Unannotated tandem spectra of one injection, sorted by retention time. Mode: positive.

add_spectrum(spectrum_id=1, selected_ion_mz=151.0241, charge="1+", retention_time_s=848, moz=[151.0243, 128.0195, 95.0858, 105.0705, 93.0709], intensity=[100, 63, 59, 57, 41])

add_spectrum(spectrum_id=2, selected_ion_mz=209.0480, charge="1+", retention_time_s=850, moz=[209.0484, 207.0319, 67.9953, 91.0334], intensity=[100, 47, 40, 38])

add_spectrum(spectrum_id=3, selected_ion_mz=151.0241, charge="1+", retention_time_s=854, moz=[151.0249, 128.0195, 95.0861, 109.0656, 67.0547, 105.0701], intensity=[100, 77, 51, 44, 39, 32])

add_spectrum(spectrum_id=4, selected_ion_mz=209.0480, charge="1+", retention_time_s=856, moz=[209.0483, 149.7066, 50.4092], intensity=[100, 44, 38])

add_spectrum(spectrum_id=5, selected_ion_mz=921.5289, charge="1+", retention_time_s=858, moz=[625.2216, 565.1992, 593.1959, 643.2310, 537.2045, 519.1942, 549.2100, 583.2078, 642.2222, 483.2163], intensity=[100, 36, 32, 32, 31, 22, 15, 13, 12, 11])

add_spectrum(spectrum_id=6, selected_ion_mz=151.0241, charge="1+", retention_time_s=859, moz=[151.0242, 95.0860, 128.0193, 100.0247, 81.0704, 105.0703, 123.0814, 109.1009, 109.0649, 107.0870], intensity=[100, 98, 94, 67, 40, 37, 36, 33, 31, 30])

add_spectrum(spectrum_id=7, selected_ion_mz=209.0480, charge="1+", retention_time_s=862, moz=[209.0480, 88.9900, 81.0447], intensity=[100, 74, 72])

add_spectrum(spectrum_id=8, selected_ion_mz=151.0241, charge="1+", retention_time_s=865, moz=[128.0195, 151.0243, 81.0702, 109.0650, 123.0808, 95.0857, 146.0298, 126.0377], intensity=[100, 75, 55, 49, 49, 37, 37, 31])

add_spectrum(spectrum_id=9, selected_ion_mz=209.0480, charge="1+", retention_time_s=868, moz=[209.0468, 185.1053, 109.0337], intensity=[100, 57, 55])

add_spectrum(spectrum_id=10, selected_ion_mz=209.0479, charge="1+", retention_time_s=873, moz=[209.0479, 63.9691, 200.9383], intensity=[100, 49, 43])

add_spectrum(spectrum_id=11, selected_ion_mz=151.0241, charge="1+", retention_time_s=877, moz=[151.0244, 81.0703, 123.0807, 95.0859, 109.0646, 128.0189, 105.0698, 93.0377, 146.8669], intensity=[100, 47, 45, 43, 38, 34, 28, 26, 24])

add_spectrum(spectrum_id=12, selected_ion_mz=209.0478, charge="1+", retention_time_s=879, moz=[209.0481, 112.1212], intensity=[100, 37])

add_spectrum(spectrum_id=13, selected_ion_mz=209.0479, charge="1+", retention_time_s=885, moz=[209.0468, 72.0283, 203.9384, 185.1874], intensity=[100, 50, 49, 45])

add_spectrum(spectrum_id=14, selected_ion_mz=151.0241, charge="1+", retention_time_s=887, moz=[151.0239, 81.0705, 109.0648, 95.0859, 128.0189, 83.8764, 108.8600, 121.0288], intensity=[100, 75, 62, 56, 55, 34, 33, 33])

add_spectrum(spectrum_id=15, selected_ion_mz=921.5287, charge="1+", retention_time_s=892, moz=[625.2210, 565.1976, 537.2039, 643.2263, 593.1934, 549.2070, 519.1918, 140.0678, 583.2075, 642.2203], intensity=[100, 34, 32, 30, 29, 22, 22, 15, 11, 10])

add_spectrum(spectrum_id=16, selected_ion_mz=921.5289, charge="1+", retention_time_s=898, moz=[625.2216, 643.2320, 565.1983, 537.2047, 549.2036, 593.1951, 140.0683, 519.1927, 642.2194, 555.2065], intensity=[100, 28, 23, 23, 19, 18, 17, 13, 12, 11])

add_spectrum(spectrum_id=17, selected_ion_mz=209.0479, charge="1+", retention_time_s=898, moz=[209.0477, 146.7728, 95.5679, 59.2158, 74.3907], intensity=[100, 33, 33, 30, 29])

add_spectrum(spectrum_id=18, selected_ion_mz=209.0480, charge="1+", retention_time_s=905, moz=[209.0481, 192.9795, 135.1152, 152.0138, 51.0010], intensity=[100, 45, 44, 32, 30])

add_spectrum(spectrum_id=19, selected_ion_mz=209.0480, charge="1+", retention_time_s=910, moz=[209.0480, 209.0116, 209.1545, 209.1898], intensity=[100, 89, 55, 36])

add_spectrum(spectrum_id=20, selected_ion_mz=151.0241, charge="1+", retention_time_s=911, moz=[151.0242, 128.0190, 95.0858, 109.1014, 123.0804, 81.0704, 146.0292], intensity=[100, 81, 63, 49, 46, 45, 43])

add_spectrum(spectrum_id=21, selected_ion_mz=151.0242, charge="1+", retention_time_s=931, moz=[128.0197, 151.0244, 95.0862, 105.0034, 100.0250, 68.9831, 118.0352, 128.9110, 58.0099, 75.0447], intensity=[100, 82, 58, 41, 39, 33, 33, 31, 30, 30])

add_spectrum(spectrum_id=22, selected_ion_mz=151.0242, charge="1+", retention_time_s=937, moz=[151.0242, 128.0192, 100.0243, 118.0354, 123.0808, 109.9029, 67.0550, 146.0301, 67.0432, 148.9773], intensity=[100, 98, 54, 41, 34, 32, 29, 26, 25, 25])

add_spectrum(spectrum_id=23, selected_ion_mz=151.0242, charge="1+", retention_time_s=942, moz=[151.0242, 128.0190, 140.9830, 95.0861, 109.9037, 127.9134, 124.8868, 132.1303, 115.0583, 64.9648], intensity=[100, 55, 38, 31, 30, 29, 28, 28, 27, 27])

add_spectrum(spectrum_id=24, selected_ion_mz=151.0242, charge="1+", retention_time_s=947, moz=[151.0251, 128.0199, 109.0653, 100.0245, 117.9668, 81.9458, 95.0858, 81.0708, 123.0814, 109.9041], intensity=[100, 73, 40, 39, 35, 34, 31, 29, 29, 28])

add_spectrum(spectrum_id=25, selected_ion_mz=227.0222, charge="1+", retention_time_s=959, moz=[86.0968, 69.0706, 141.9311, 205.2347], intensity=[100, 80, 46, 45])

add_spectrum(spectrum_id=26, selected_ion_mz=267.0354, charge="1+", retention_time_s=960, moz=[91.0578, 73.0474, 229.0014, 252.9837, 265.0200, 267.0321, 240.9458, 225.0433, 227.0212, 224.2420], intensity=[100, 90, 35, 29, 19, 12, 10, 10, 10, 9])

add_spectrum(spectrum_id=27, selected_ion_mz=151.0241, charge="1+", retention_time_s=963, moz=[151.0249, 131.9535, 95.0862, 109.0650, 81.0704, 109.1025, 67.0548, 95.0500, 107.0855, 63.9431], intensity=[100, 86, 65, 65, 46, 41, 37, 37, 35, 32])

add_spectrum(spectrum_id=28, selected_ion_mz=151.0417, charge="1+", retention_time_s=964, moz=[131.9536, 151.0409, 123.0808, 67.0551, 95.0854, 109.0650, 81.0704, 93.0700, 93.0546, 75.0270], intensity=[100, 61, 56, 54, 54, 45, 41, 33, 32, 25])

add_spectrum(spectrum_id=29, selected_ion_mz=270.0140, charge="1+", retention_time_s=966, moz=[224.2579, 78.6028, 84.7882, 169.2162, 56.1166, 121.5879], intensity=[100, 82, 80, 76, 72, 70])

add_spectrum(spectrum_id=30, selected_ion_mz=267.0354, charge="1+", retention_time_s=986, moz=[73.0475, 91.0579, 229.0020, 252.9836, 267.0352, 265.0196, 227.0218, 219.8661, 247.0113, 251.0038], intensity=[100, 95, 41, 25, 23, 23, 12, 7, 7, 6])

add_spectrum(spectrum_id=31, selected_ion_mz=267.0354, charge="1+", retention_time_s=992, moz=[91.0578, 73.0474, 229.0014, 252.9835, 265.0205, 267.0348, 227.0216, 251.0042, 247.0118, 211.0273], intensity=[100, 98, 39, 30, 20, 18, 11, 8, 8, 7])

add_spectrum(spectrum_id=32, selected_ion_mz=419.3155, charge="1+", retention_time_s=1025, moz=[71.0861, 149.0233, 57.0705, 85.1016], intensity=[100, 88, 48, 40])

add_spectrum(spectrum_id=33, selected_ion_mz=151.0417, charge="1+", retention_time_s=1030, moz=[151.0421, 95.0860, 73.0477, 109.1016, 75.0443, 81.0707], intensity=[100, 53, 36, 32, 30, 26])

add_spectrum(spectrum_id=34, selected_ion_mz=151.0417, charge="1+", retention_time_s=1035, moz=[151.0414, 95.0857, 109.0649, 93.0545, 75.0441, 81.0702, 91.0578, 67.0547, 73.0472, 105.0698], intensity=[100, 97, 80, 72, 58, 55, 47, 43, 37, 37])

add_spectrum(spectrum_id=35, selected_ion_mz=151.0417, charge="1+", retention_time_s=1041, moz=[151.0415, 95.0856, 73.0472, 109.0647, 75.0440, 81.0703, 123.0806, 91.0580, 93.0548, 77.0234], intensity=[100, 87, 57, 54, 42, 41, 39, 38, 36, 31])

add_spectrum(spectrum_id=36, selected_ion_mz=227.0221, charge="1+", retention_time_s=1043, moz=[222.8406, 122.1275, 175.0906], intensity=[100, 79, 66])

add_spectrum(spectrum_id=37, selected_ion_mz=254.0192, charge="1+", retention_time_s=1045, moz=[73.0473, 91.0577, 230.0009, 229.0007, 252.0039, 74.0466, 92.0565, 74.0508, 248.9901, 239.9684], intensity=[100, 82, 60, 39, 35, 25, 18, 17, 16, 15])

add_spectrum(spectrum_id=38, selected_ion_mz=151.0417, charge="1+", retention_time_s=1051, moz=[151.0420, 93.0548, 95.0860, 81.0705, 91.0583, 109.0649, 67.0548, 75.0266, 73.0475, 75.0442], intensity=[100, 55, 48, 42, 40, 34, 31, 30, 30, 28])

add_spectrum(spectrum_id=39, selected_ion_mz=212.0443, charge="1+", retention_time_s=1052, moz=[212.0463, 120.0439, 79.0318, 104.1293], intensity=[100, 55, 49, 43])

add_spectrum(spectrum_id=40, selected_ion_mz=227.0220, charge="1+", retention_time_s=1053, moz=[227.0189, 224.2699, 225.0412, 211.0071, 61.9225], intensity=[100, 89, 78, 59, 47])

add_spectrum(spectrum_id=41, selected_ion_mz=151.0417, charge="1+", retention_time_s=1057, moz=[151.0410, 95.0860, 91.0579, 109.0655, 109.1016, 73.0475, 81.0703, 93.0545, 75.0443, 93.0371], intensity=[100, 52, 40, 38, 31, 30, 29, 29, 25, 24])

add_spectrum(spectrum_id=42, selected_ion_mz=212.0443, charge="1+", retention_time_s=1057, moz=[212.0463, 94.0238, 76.9612, 68.0681], intensity=[100, 53, 51, 50])

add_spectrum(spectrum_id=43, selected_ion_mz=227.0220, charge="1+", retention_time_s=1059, moz=[221.3532, 221.3327, 79.5910, 162.8956, 91.2433], intensity=[100, 66, 54, 48, 47])

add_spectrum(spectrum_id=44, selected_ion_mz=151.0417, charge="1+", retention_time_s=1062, moz=[151.0416, 95.0858, 81.0703, 73.0473, 109.1018, 93.0545, 93.0371, 105.0698, 75.0267, 95.0336], intensity=[100, 44, 39, 37, 36, 31, 27, 27, 26, 26])

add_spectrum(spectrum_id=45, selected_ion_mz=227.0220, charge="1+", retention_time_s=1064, moz=[218.5216, 110.9895, 55.1899, 56.5494, 95.6634, 50.5927, 67.1142], intensity=[100, 60, 57, 57, 56, 54, 49])

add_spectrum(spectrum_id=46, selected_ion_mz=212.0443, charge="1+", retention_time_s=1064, moz=[212.0466, 63.8900, 148.7994, 156.7437, 65.1492, 76.8303], intensity=[100, 63, 62, 59, 56, 52])

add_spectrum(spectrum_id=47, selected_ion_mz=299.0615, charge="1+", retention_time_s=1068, moz=[285.0289, 268.9957, 73.0475, 227.0403, 91.0580, 281.8471, 149.9254, 233.9586], intensity=[100, 51, 19, 18, 18, 17, 16, 15])

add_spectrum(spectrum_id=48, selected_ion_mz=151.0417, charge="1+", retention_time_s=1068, moz=[151.0421, 95.0861, 91.0580, 93.0546, 73.0473, 81.0704, 109.1015, 75.0445, 75.0267, 123.0803], intensity=[100, 47, 45, 39, 30, 26, 22, 21, 20, 19])

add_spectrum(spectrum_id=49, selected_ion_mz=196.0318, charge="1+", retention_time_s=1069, moz=[196.0340, 93.7973, 104.5984, 88.5355, 124.7485, 145.5362], intensity=[100, 86, 79, 71, 71, 70])

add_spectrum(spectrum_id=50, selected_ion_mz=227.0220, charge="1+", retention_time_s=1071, moz=[217.8489, 69.0708, 54.4911], intensity=[100, 21, 21])

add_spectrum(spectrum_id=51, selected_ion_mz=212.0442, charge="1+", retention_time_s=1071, moz=[212.1425, 212.0087, 212.0468, 210.9981], intensity=[100, 78, 75, 50])

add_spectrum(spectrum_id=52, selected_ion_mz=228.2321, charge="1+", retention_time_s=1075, moz=[228.2321, 217.7629, 102.9290, 103.0653], intensity=[100, 7, 4, 3])

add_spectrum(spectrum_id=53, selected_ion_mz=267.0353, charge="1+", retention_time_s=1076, moz=[73.0474, 91.0579, 229.0015, 252.9832, 267.0352, 265.0197, 227.0224, 251.0032, 240.9465, 225.0425], intensity=[100, 96, 39, 28, 21, 21, 13, 8, 7, 7])

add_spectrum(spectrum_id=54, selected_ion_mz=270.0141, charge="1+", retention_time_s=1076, moz=[267.9990, 73.0470, 91.0573, 255.9609, 224.2477, 203.9901, 52.9525, 75.0439, 224.2707], intensity=[100, 72, 53, 51, 37, 29, 28, 28, 27])

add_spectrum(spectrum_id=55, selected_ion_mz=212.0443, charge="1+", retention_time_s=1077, moz=[212.0452, 156.9438, 129.1203], intensity=[100, 53, 50])

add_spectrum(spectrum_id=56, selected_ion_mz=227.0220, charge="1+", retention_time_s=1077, moz=[222.6108, 69.0705, 225.0433], intensity=[100, 76, 59])

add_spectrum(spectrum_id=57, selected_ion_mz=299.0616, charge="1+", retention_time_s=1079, moz=[285.0285, 217.9718, 91.0582, 268.9991, 283.0505, 283.8201, 114.1518], intensity=[100, 59, 25, 20, 18, 15, 13])

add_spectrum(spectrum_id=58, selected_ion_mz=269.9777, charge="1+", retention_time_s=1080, moz=[269.9764, 267.9974, 91.0573, 73.0471, 224.2620, 199.0199, 231.9992, 190.2434, 93.0543, 179.9699], intensity=[100, 5, 5, 3, 3, 2, 2, 2, 2, 2])

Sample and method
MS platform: Q Exactive HF
Method: C18 reverse phase, positive ESI, Q Exactive HF
Run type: blank
Title: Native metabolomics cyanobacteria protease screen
